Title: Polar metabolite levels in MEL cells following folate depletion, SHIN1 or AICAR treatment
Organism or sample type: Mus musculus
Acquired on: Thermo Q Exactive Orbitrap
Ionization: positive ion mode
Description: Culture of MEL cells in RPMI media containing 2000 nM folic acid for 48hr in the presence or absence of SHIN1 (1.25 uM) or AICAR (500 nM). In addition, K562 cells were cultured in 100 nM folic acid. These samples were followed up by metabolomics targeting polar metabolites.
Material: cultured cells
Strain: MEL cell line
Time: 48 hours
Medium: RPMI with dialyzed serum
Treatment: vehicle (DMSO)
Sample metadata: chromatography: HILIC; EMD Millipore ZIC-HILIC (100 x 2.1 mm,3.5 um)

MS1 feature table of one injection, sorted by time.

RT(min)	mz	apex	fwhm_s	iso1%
3.80	86.097	2.1e6	46	-
3.80	260.124	1.3e6	44	-
3.80	113.104	1.0e6	4	-
3.80	152.071	7.1e5	16	-
3.80	232.093	4.8e5	26	-
3.80	257.094	3.3e5	10	-
3.80	137.071	2.7e5	6	-
3.80	372.158	2.5e5	10	-
3.80	417.064	4.1e5	16	7
3.82	364.088	2.0e6	21	-
3.82	99.055	1.6e6	10	-
3.82	262.092	1.6e6	23	-
3.82	319.114	1.2e6	25	-
3.82	216.051	1.0e6	16	-
3.82	159.077	9.3e5	16	-
3.82	303.082	8.9e5	17	-
3.82	412.109	8.1e5	19	-
3.82	190.035	4.9e5	23	-
3.82	232.101	4.8e5	40	-
3.82	337.132	4.6e5	10	-
3.82	409.153	4.0e5	7	-
3.82	116.071	3.0e5	11	-
3.82	199.181	2.8e5	23	-
3.82	154.050	2.7e5	14	-
3.82	119.082	2.6e5	11	-
3.82	292.103	2.6e5	27	-
3.82	329.116	2.3e5	11	-
3.84	217.093	9.1e5	6	-
3.84	184.072	7.3e5	29	-
3.84	121.040	7.3e5	24	-
3.84	342.140	5.0e5	13	-
3.84	234.134	3.9e5	40	-
3.84	197.092	2.9e5	9	-
3.84	198.040	2.5e5	13	-
3.85	271.075	4.9e5	14	-
3.87	131.034	1.8e6	10	-
3.87	375.121	1.3e6	13	13
3.87	217.065	9.9e5	29	-
3.87	150.055	8.5e5	14	-
3.87	148.061	7.2e5	9	-
3.87	200.056	4.6e5	26	-
3.87	814.632	4.1e5	33	-
3.87	318.130	3.9e5	24	-
3.87	302.135	3.9e5	26	-
3.87	113.024	3.5e5	9	-
3.87	476.104	3.3e5	13	-
3.87	186.040	3.2e5	11	-
3.87	216.996	3.1e5	10	-
3.87	224.103	3.1e5	11	-
3.87	526.141	3.1e5	11	10
3.87	236.113	3.0e5	9	-
3.87	322.059	2.7e5	11	-
3.87	355.095	2.6e5	7	-
3.87	268.129	2.6e5	23	-
3.87	207.098	2.5e5	20	-
3.89	241.082	7.8e5	21	-
3.89	145.061	7.3e5	13	-
3.89	220.045	5.2e5	29	-
3.89	156.066	5.2e5	20	-
3.89	202.082	4.4e5	14	-
3.89	374.124	4.2e5	9	-
3.89	279.159	4.2e5	23	6
3.89	745.594	3.5e5	24	-
3.89	730.539	3.2e5	19	-
3.89	324.093	3.1e5	9	-
3.89	244.082	3.1e5	16	-
3.89	204.050	2.8e5	10	-
3.89	440.147	2.6e5	9	-
3.89	128.054	2.5e5	7	-
3.89	266.025	2.5e5	27	-
3.89	251.114	2.4e5	13	-
3.89	74.097	2.4e5	17	-
3.92	150.113	1.9e6	14	-
3.92	215.067	1.9e6	26	-
3.92	197.056	1.4e6	17	-
3.92	174.076	1.1e6	14	-
3.92	441.143	8.1e5	11	21
3.92	180.096	7.8e5	4	-
3.92	320.059	6.5e5	14	-
3.92	286.056	2.4e5	6	-
3.92	455.139	2.4e5	10	-
3.94	243.079	1.6e6	14	-
3.94	218.080	1.4e6	14	-
3.94	186.076	1.3e6	19	-
3.94	144.982	7.7e5	31	-
3.94	338.124	5.3e5	17	-
3.94	230.066	5.1e5	24	-
3.94	173.056	5.0e5	26	-
3.94	272.096	4.8e5	13	-
3.94	198.088	4.2e5	30	-
3.94	187.035	3.9e5	20	-
3.94	209.103	3.5e5	17	-
3.94	229.118	3.2e5	26	-
3.94	202.054	2.7e5	13	-
3.94	242.082	2.7e5	9	-
3.94	117.063	2.6e5	26	-
3.94	180.021	2.6e5	9	-
3.96	203.066	2.1e6	17	-
3.96	228.062	1.7e6	36	-
3.96	180.078	1.4e6	9	-
3.96	167.045	8.9e5	19	-
3.96	272.124	5.3e5	51	-
3.96	225.087	5.0e5	31	-
3.96	403.151	4.7e5	14	-
3.96	237.048	4.5e5	19	-
3.96	255.038	4.0e5	14	-
3.96	332.096	3.6e5	6	-
3.96	811.669	2.7e5	23	-
3.99	248.077	1.3e6	21	-
3.99	200.103	7.9e5	21	-
3.99	720.590	5.2e5	23	46
3.99	116.034	4.0e5	14	-
3.99	169.097	3.8e5	26	-
3.99	72.044	3.8e5	13	-
3.99	228.098	3.3e5	40	-
3.99	256.129	3.1e5	29	-
3.99	139.014	2.8e5	24	-
3.99	286.140	2.6e5	20	-
3.99	704.523	2.5e5	19	-
4.01	404.147	1.7e6	13	19
4.01	313.103	4.1e5	21	-
4.01	213.051	3.9e5	43	-
4.01	146.981	3.5e5	24	-
4.01	291.119	3.2e5	26	-
4.01	117.082	2.6e5	16	-
4.04	238.092	1.5e6	24	-
4.04	153.066	1.2e6	21	-
4.04	158.191	1.1e6	26	-
4.04	162.040	7.2e5	39	-
4.04	207.088	6.3e5	20	-
4.04	256.093	6.1e5	33	19
4.04	128.107	4.2e5	24	-
4.04	279.135	4.1e5	5	-
4.04	202.035	3.4e5	16	-
4.04	273.108	2.9e5	34	-
4.04	508.148	2.8e5	4	-
4.04	391.175	2.7e5	24	-
4.04	366.121	2.6e5	4	-
4.04	206.102	2.6e5	9	-
4.04	815.636	2.4e5	9	-
4.06	213.087	1.9e6	24	-
4.06	348.093	9.9e5	47	-
4.06	139.087	4.2e5	21	-
4.06	212.103	3.6e5	31	-
4.06	180.100	3.4e5	7	-
4.06	226.180	3.2e5	6	-
4.06	471.127	2.9e5	11	-
4.06	375.104	2.9e5	23	-
4.06	175.072	2.8e5	13	-
4.06	785.589	2.5e5	17	-
4.06	394.146	4.6e5	17	10
4.08	180.094	1.7e6	20	-
4.08	343.114	6.5e5	26	-
4.08	74.060	3.3e5	17	-
4.08	362.038	2.9e5	20	-
4.11	206.083	1.8e6	21	-
4.11	274.104	1.7e6	20	-
4.11	114.092	1.6e6	29	-
4.11	229.082	1.6e6	58	-
4.11	321.082	1.3e6	57	-
4.11	219.114	1.2e6	24	-
4.11	283.064	9.0e5	24	-
4.11	115.050	9.0e5	14	-
4.11	227.103	8.1e5	23	-
4.11	172.061	7.9e5	57	-
4.11	282.118	4.8e5	17	-
4.11	227.066	4.0e5	27	-
4.11	132.077	3.7e5	10	-
4.11	272.076	3.4e5	24	-
4.11	274.091	3.1e5	11	-
4.11	261.072	3.1e5	13	-
4.11	274.055	3.1e5	13	-
4.11	143.062	2.7e5	7	-
4.11	300.119	2.5e5	34	-
4.11	140.082	2.3e5	7	-
4.13	204.050	2.7e5	11	-
4.15	132.102	3.7e5	23	-
4.15	180.103	3.2e5	9	-
4.15	179.093	2.8e5	13	-
4.15	195.077	2.4e5	10	-
4.18	180.095	2.2e6	21	-
4.18	367.152	1.3e6	20	-
4.18	95.024	9.3e5	13	-
4.18	180.100	7.2e5	11	-
4.18	113.035	5.0e5	11	-
4.18	330.082	3.9e5	20	-
4.18	205.087	3.9e5	24	-
4.18	366.156	3.5e5	19	-
4.18	180.066	3.3e5	11	-
4.18	146.165	3.2e5	19	-
4.18	303.072	3.1e5	47	-
4.18	409.126	3.0e5	15	-
4.18	238.080	2.8e5	19	-
4.18	275.107	2.5e5	17	-
4.20	81.045	1.6e6	13	-
4.20	87.052	1.3e6	14	-
4.20	190.071	9.0e5	91	-
4.20	88.039	3.9e5	29	-
4.23	258.109	5.9e5	29	-
4.23	255.061	5.0e5	17	-
